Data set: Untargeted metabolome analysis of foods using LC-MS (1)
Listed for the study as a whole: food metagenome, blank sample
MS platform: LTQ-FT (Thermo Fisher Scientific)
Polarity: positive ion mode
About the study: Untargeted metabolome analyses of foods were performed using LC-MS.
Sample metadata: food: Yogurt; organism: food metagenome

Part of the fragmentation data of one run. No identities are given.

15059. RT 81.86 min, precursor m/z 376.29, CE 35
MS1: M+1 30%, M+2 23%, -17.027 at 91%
m=121.9030 h=14
m=179.1105 h=3
m=183.2347 h=7
m=187.0215 h=4
m=238.2418 h=3
m=289.1550 h=3
m=313.3903 h=14
m=327.2444 h=100
m=333.3315 h=7
m=339.3262 h=9
m=341.3102 h=67
m=358.3291 h=71
m=359.1924 h=41
m=366.9318 h=13

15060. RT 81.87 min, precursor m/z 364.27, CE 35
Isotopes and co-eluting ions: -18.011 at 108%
m=135.1142 h=12
m=163.0040 h=13
m=215.1823 h=13
m=222.8654 h=21
m=235.0976 h=28
m=237.7394 h=24
m=279.1094 h=28
m=282.2184 h=13
m=295.1022 h=18
m=297.2139 h=20
m=305.1993 h=85
m=333.1819 h=29
m=346.6823 h=100
m=347.4091 h=54

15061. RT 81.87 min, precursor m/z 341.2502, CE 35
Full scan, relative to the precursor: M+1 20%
m=294.0654 h=5
m=308.9715 h=3
m=325.2483 h=100

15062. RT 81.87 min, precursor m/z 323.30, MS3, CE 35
m=131.0112 h=13
m=135.1292 h=12
m=149.1204 h=11
m=152.7674 h=11
m=163.1211 h=12
m=169.0905 h=13
m=183.1040 h=23
m=197.1453 h=12
m=245.2978 h=46
m=247.2876 h=44
m=281.3241 h=16
m=287.2399 h=25
m=295.3721 h=21
m=305.2617 h=100

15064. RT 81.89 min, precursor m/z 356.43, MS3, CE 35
m=106.3650 h=10
m=204.0108 h=6
m=280.5175 h=8
m=294.2252 h=28
m=296.4619 h=8
m=308.3863 h=28
m=312.5531 h=22
m=338.1692 h=100
m=338.7704 h=93

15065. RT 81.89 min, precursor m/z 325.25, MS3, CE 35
m=129.1268 h=4
m=130.3927 h=4
m=156.8915 h=7
m=171.0739 h=14
m=181.1163 h=5
m=185.1821 h=10
m=211.3035 h=9
m=224.9331 h=5
m=247.3015 h=29
m=255.3410 h=4
m=269.2101 h=9
m=279.3920 h=4
m=296.1056 h=4
m=307.3887 h=100

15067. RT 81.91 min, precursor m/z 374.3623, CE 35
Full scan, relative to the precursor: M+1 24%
m=326.3789 h=100
m=356.4029 h=50

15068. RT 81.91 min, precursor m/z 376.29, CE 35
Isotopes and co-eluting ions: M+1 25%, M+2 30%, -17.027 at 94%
m=183.0616 h=4
m=185.0122 h=3
m=327.3818 h=100
m=328.2216 h=3
m=341.2495 h=24
m=356.1615 h=4

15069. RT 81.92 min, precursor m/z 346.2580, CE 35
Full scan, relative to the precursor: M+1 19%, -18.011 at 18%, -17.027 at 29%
m=151.0795 h=29
m=155.1082 h=22
m=196.8529 h=23
m=253.2030 h=27
m=257.2837 h=20
m=275.2623 h=73
m=279.2110 h=35
m=293.2009 h=23
m=297.1638 h=29
m=310.0835 h=19
m=310.8685 h=23
m=315.1127 h=30
m=328.1116 h=100
m=329.0686 h=77

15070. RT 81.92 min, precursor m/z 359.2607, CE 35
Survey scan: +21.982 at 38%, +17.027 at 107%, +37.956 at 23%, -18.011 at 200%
m=251.2440 h=21
m=341.3336 h=100

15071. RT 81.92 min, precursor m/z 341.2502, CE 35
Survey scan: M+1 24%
m=307.0468 h=9
m=325.2557 h=100

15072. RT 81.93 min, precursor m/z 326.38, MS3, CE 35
m=140.7711 h=100
